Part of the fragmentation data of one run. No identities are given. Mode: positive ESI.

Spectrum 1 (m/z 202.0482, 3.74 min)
137.1310 (77), 161.1035 (73), 165.0751 (73), 174.0475 (90), 183.1349 (79), 187.1054 (118), 195.9840 (91), 202.0461 (999)

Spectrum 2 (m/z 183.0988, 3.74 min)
105.0217 (95), 107.0933 (104), 109.1066 (98), 123.0202 (91), 137.0860 (202), 149.0894 (118), 152.1032 (38), 152.1978 (44), 155.0055 (51), 155.0973 (158), 159.9317 (75), 159.9660 (127), 164.0563 (155), 165.1220 (71), 166.0909 (120), 178.1581 (42), 183.0970 (999)

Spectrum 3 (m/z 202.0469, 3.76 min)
99.9674 (123), 157.1194 (163), 167.0990 (181), 171.0966 (163), 181.9863 (94), 196.9131 (150), 202.0474 (999)

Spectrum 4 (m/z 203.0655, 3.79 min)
115.0416 (245), 119.0142 (71), 143.0370 (148), 159.0752 (203), 178.2130 (51), 179.9933 (186), 186.1127 (106), 203.0639 (999)

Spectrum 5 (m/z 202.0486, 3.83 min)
159.9504 (48), 161.9990 (91), 202.0518 (999)

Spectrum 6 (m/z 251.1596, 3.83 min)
105.0364 (35), 111.0801 (11), 137.1133 (35), 175.1048 (27), 175.1380 (27), 183.0628 (18), 191.1366 (21), 194.0709 (27), 212.9943 (27), 217.1517 (30), 233.1517 (50), 234.1250 (20), 247.0289 (13), 249.0964 (35), 249.1953 (8), 251.1590 (999)

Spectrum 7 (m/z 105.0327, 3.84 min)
95.0497 (115), 105.0312 (999)

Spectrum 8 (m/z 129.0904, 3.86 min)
129.0507 (53), 129.0896 (999)

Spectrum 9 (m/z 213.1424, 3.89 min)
92.0543 (220), 100.0468 (45), 105.0396 (284), 106.0411 (89), 109.0574 (99), 125.9625 (166), 135.1069 (179), 150.0599 (999), 151.0521 (150), 152.0780 (195), 176.0971 (147), 195.1172 (166), 195.1581 (175), 207.0423 (137)

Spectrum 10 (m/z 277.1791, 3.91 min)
99.0498 (739), 139.0770 (752), 175.0337 (337), 192.1579 (636), 193.0888 (727), 201.1483 (869), 241.0528 (999), 248.9982 (558), 253.1037 (662), 253.9563 (246), 265.0929 (454)

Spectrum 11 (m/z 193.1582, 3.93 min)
93.0741 (207), 107.0875 (170), 119.0693 (396), 135.0949 (405), 136.1061 (179), 137.1048 (217), 157.1091 (231), 174.0850 (193), 175.1461 (999), 177.1299 (273), 177.1984 (137), 187.9487 (99), 191.1346 (80)

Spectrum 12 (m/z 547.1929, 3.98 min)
163.0789 (25), 167.0712 (26), 167.1067 (23), 171.1039 (21), 181.0425 (20), 187.0517 (27), 219.1380 (25), 233.0798 (188), 234.0237 (23), 234.0788 (34), 235.0860 (29), 243.0788 (30), 248.0969 (24), 261.0255 (25), 261.1056 (97), 273.0701 (22), 281.8996 (23), 309.1750 (26), 337.1016 (999), 338.0351 (33), 338.1066 (176), 339.0255 (32), 339.0996 (41), 351.2137 (21), 363.1797 (23), 365.2904 (23), 373.0284 (20), 430.8260 (23), 444.2483 (20), 513.2954 (21)

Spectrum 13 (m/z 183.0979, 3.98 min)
98.0606 (56), 108.9881 (56), 111.1154 (182), 137.1212 (116), 139.0880 (110), 146.0987 (163), 159.9680 (163), 161.8361 (38), 165.0225 (157), 183.1014 (999)

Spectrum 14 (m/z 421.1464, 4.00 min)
95.0840 (89), 105.0282 (124), 191.0398 (161), 191.0714 (299), 199.1235 (240), 200.2337 (69), 211.1364 (213), 214.9915 (196), 217.1151 (182), 235.1328 (223), 240.1214 (165), 243.0831 (192), 243.1349 (189), 245.1390 (209), 249.1169 (192), 250.0894 (168), 258.7917 (165), 261.0405 (189), 261.1069 (481), 262.0938 (155), 262.2979 (51), 265.0147 (124), 279.1647 (137), 286.1212 (79), 313.0130 (161), 316.0877 (148), 331.2206 (199), 341.1898 (175), 353.2015 (182), 365.1469 (240), 365.1913 (120), 393.1862 (172), 401.1461 (96), 419.1879 (209), 419.2436 (185), 421.1402 (999)

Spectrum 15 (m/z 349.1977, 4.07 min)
95.0764 (90), 125.0972 (64), 132.0891 (35), 158.9945 (62), 161.0985 (62), 163.1183 (111), 171.1118 (79), 207.1033 (64), 231.0463 (60), 243.0584 (56), 248.9921 (65), 253.0612 (50), 274.1318 (64), 283.0856 (58), 283.2135 (49), 295.0888 (54), 308.0681 (61), 319.0513 (136), 319.1801 (34), 321.0661 (49), 331.1747 (80), 347.1122 (45), 347.1538 (114), 347.1899 (29), 349.1990 (999)

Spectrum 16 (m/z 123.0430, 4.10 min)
123.0234 (121), 123.0441 (999)

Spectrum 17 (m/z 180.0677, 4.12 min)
105.0091 (183), 105.0317 (999), 106.0363 (313), 123.0405 (336), 160.9874 (107), 167.9391 (107), 171.0353 (53), 180.0696 (146)

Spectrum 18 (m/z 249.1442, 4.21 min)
109.0993 (82), 117.0920 (92), 155.0564 (73), 171.0099 (66), 197.0103 (54), 206.0629 (75), 214.9896 (55), 215.0235 (65), 232.1254 (51), 233.1481 (73), 247.1080 (104), 249.1421 (999)

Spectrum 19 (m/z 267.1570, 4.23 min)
134.1126 (120), 154.1308 (246), 175.1353 (313), 192.1012 (566), 195.1336 (600), 205.0310 (326), 217.1212 (260), 249.1035 (366), 249.1474 (999), 250.1488 (393), 250.2349 (473), 263.0681 (240), 265.1353 (260), 265.3140 (186)

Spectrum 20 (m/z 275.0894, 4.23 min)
99.0217 (118), 107.0890 (166), 173.9515 (38), 193.1125 (145), 199.1628 (38), 217.0792 (32), 256.1457 (25), 259.1606 (82), 273.1741 (101), 275.0858 (999)

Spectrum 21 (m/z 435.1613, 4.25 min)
84.9280 (31), 97.0972 (33), 125.0883 (60), 167.0825 (39), 175.1153 (82), 187.1375 (39), 189.1143 (82), 190.1250 (29), 194.9286 (30), 211.0701 (29), 214.0846 (30), 227.1224 (127), 228.1330 (28), 232.7550 (43), 235.1382 (94), 236.1326 (81), 239.1463 (37), 245.1356 (90), 246.1153 (32), 270.1356 (34), 281.1258 (37), 285.0289 (30), 307.1461 (27), 308.0782 (37), 317.1403 (140), 337.1313 (28), 367.1911 (27), 377.1596 (111), 398.2191 (32), 399.2050 (34), 413.0445 (30), 415.2262 (181), 417.2141 (38), 433.2085 (82), 433.2606 (101), 435.1603 (999)

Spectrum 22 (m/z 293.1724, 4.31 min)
99.0826 (53), 101.0414 (84), 122.1031 (80), 123.0418 (493), 124.0404 (87), 129.0540 (92), 133.0894 (110), 147.1216 (54), 167.0425 (98), 177.0622 (64), 177.0911 (106), 178.0754 (79), 183.0938 (102), 197.0075 (73), 205.1254 (85), 215.0069 (81), 215.1203 (100), 229.1793 (66), 233.1066 (60), 235.0873 (73), 235.1312 (359), 237.1400 (61), 249.1544 (53), 250.1176 (45), 250.1492 (62), 261.1408 (50), 265.0664 (85), 274.1549 (66), 274.2175 (87), 275.1625 (83), 275.1988 (73), 277.1369 (49), 277.1921 (50), 285.0707 (110), 291.1711 (92), 293.1716 (999)

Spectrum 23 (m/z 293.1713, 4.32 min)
91.0564 (51), 93.0685 (49), 109.0618 (47), 121.0644 (13), 123.0428 (198), 124.0447 (51), 151.0468 (34), 151.0737 (55), 157.0994 (72), 165.0936 (50), 169.8903 (16), 175.1416 (32), 177.0600 (41), 177.0864 (129), 183.0896 (72), 184.1087 (45), 191.1478 (30), 193.1220 (49), 209.0982 (31), 216.1067 (51), 219.0709 (53), 232.0880 (47), 233.1003 (35), 235.1243 (198), 236.1240 (46), 267.0478 (51), 275.1185 (50), 275.1698 (25), 275.2339 (16), 277.2085 (43), 285.0762 (33), 291.1150 (32), 291.1917 (76), 293.1724 (999)

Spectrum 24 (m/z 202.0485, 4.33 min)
95.0864 (67), 109.1010 (65), 111.0717 (70), 111.1176 (47), 119.0841 (101), 127.1134 (78), 136.1261 (49), 184.0957 (45), 184.1423 (177), 202.0512 (999)

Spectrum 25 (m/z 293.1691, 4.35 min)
107.0578 (144), 115.0402 (213), 123.0387 (432), 163.1050 (169), 167.0987 (157), 179.1422 (144), 190.0525 (210), 215.0123 (72), 220.8972 (185), 227.0016 (147), 233.0661 (141), 235.0849 (135), 235.1250 (132), 235.1696 (344), 236.1330 (113), 243.1007 (169), 251.1002 (116), 257.1880 (125), 258.1292 (103), 261.1401 (88), 275.1880 (254), 277.2159 (169), 291.1559 (163), 293.1722 (999)

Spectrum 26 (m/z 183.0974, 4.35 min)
159.9736 (183), 164.1499 (126), 165.0750 (111), 177.9693 (133), 183.0938 (999)

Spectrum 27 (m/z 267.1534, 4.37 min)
97.0324 (83), 109.0646 (98), 117.0900 (102), 123.0297 (81), 127.0768 (39), 143.0781 (93), 155.1978 (35), 164.1624 (100), 215.0283 (87), 242.9499 (71), 247.2362 (73), 248.1292 (122), 249.1603 (137), 249.1898 (129), 250.1596 (95), 257.0917 (71), 267.1564 (999)

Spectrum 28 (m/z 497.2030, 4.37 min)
83.0488 (35), 115.0760 (41), 127.0856 (28), 156.0853 (28), 175.0842 (32), 175.1241 (78), 193.1276 (35), 195.1427 (30), 231.0678 (30), 233.0732 (43), 235.1359 (38), 239.1237 (34), 259.0928 (75), 261.1058 (999), 262.1117 (114), 273.0796 (40), 283.1521 (29), 289.0859 (28), 296.1441 (38), 317.1308 (63), 337.0963 (61), 338.0486 (30), 338.1115 (50), 351.0659 (28), 372.2162 (37), 377.1330 (31), 377.1627 (42), 403.2160 (36), 437.1755 (97), 438.1500 (42), 439.1907 (33), 451.1810 (35), 483.3422 (73), 484.3714 (35), 495.2561 (37), 497.2028 (372)

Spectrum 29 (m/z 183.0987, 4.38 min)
120.9768 (123), 121.0978 (76), 126.0616 (119), 141.9561 (258), 143.1091 (70), 161.0988 (101), 165.0908 (88), 170.0580 (115), 183.0980 (999)

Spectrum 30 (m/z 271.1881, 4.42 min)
97.0607 (76), 105.0265 (93), 110.0705 (163), 111.0852 (111), 125.0939 (106), 135.0869 (154), 159.1401 (39), 171.0670 (148), 179.1452 (74), 190.1323 (76), 197.1219 (80), 214.0760 (59), 225.0171 (96), 237.1640 (104), 247.0666 (96), 247.2189 (111), 249.2162 (33), 253.1294 (115), 271.1866 (999)

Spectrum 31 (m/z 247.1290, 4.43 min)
95.0829 (57), 106.0631 (90), 160.9447 (49), 199.0732 (60), 231.1231 (59), 247.1278 (999)

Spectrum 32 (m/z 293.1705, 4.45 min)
93.0722 (112), 98.1069 (149), 121.0622 (147), 123.0366 (266), 143.1030 (205), 149.0597 (134), 150.0356 (103), 155.1015 (98), 162.9862 (29), 163.0927 (51), 165.0847 (230), 167.1058 (164), 179.1496 (103), 183.0879 (247), 183.1044 (239), 191.1333 (132), 210.1147 (125), 213.1543 (68), 231.0897 (122), 231.1888 (95), 233.0741 (110), 233.1142 (125), 235.1276 (381), 236.3007 (59), 242.1186 (120), 249.2139 (103), 257.0160 (39), 264.0953 (44), 269.0880 (95), 275.2086 (139), 277.1848 (88), 277.2186 (83), 290.0330 (54), 291.1822 (100), 291.2407 (130), 293.1688 (999)

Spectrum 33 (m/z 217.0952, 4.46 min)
93.0562 (71), 105.0323 (119), 161.0333 (56), 172.9563 (84), 177.0929 (133), 195.0013 (63), 197.0010 (58), 212.9990 (75), 217.0919 (999)

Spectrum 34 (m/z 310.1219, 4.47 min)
84.0476 (44), 93.0627 (42), 99.0776 (55), 100.0208 (562), 101.0324 (56), 116.0171 (418), 118.0047 (53), 118.0345 (52), 153.0617 (91), 163.0704 (47), 163.0909 (65), 163.1155 (46), 166.9561 (999), 168.0347 (43), 174.0842 (51), 175.1427 (41), 183.1212 (60), 184.9079 (43), 184.9408 (57), 184.9711 (135), 194.1203 (48), 195.1176 (61), 198.0027 (155), 221.0849 (45), 223.0221 (284), 229.1912 (41), 239.1859 (70), 241.0580 (46), 254.0549 (323), 255.0742 (60), 275.1819 (61), 279.0845 (222), 281.1375 (45), 291.1964 (109), 293.2097 (78), 308.1526 (48)

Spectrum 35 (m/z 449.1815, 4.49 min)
95.0505 (21), 137.0597 (27), 150.0671 (20), 167.1053 (21), 206.0820 (19), 223.0908 (28), 227.1296 (21), 228.0461 (23), 233.0573 (23), 240.1353 (18), 245.1174 (27), 247.1091 (23), 261.0895 (26), 261.1132 (22), 265.1233 (25), 267.0547 (19), 267.1653 (23), 271.2016 (27), 281.1476 (18), 282.0883 (19), 289.0126 (23), 293.1749 (28), 305.1724 (27), 307.1543 (21), 311.1716 (20), 333.0934 (119), 334.1052 (30), 363.1542 (19), 379.1597 (24), 387.2122 (18), 415.1917 (19), 446.2556 (18), 447.1951 (38), 447.2352 (73), 447.2939 (100), 449.1779 (999)

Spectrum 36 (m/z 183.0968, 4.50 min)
99.0520 (99), 159.9710 (63), 165.0728 (73), 165.0940 (199), 165.1301 (97), 183.0979 (999)

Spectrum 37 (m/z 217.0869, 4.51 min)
105.0330 (666), 133.9714 (333), 176.9183 (253), 177.0868 (999), 186.1553 (692), 194.9943 (626), 215.0195 (719)

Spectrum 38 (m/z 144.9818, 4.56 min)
84.9643 (222), 89.0377 (153), 97.0650 (146), 103.0785 (133), 104.0116 (153), 105.0393 (212), 121.8434 (216), 121.9665 (999), 122.0390 (43), 122.9631 (139), 123.9036 (176), 141.0432 (229), 144.9795 (866)

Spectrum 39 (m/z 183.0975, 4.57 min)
93.0725 (123), 97.9462 (79), 137.1169 (91), 141.9563 (65), 152.0526 (75), 159.9709 (55), 165.0806 (113), 167.1024 (60), 183.0944 (999)

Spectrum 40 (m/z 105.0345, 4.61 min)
105.0335 (999), 105.0636 (110)

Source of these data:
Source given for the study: environmental samples
MS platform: maXis
Study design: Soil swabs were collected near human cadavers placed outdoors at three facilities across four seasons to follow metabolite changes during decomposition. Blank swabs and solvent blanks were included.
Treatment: cadaver decomposition
Method: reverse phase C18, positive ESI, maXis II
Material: soil swab near human cadaver
Setting: semi-arid steppe facility
Study: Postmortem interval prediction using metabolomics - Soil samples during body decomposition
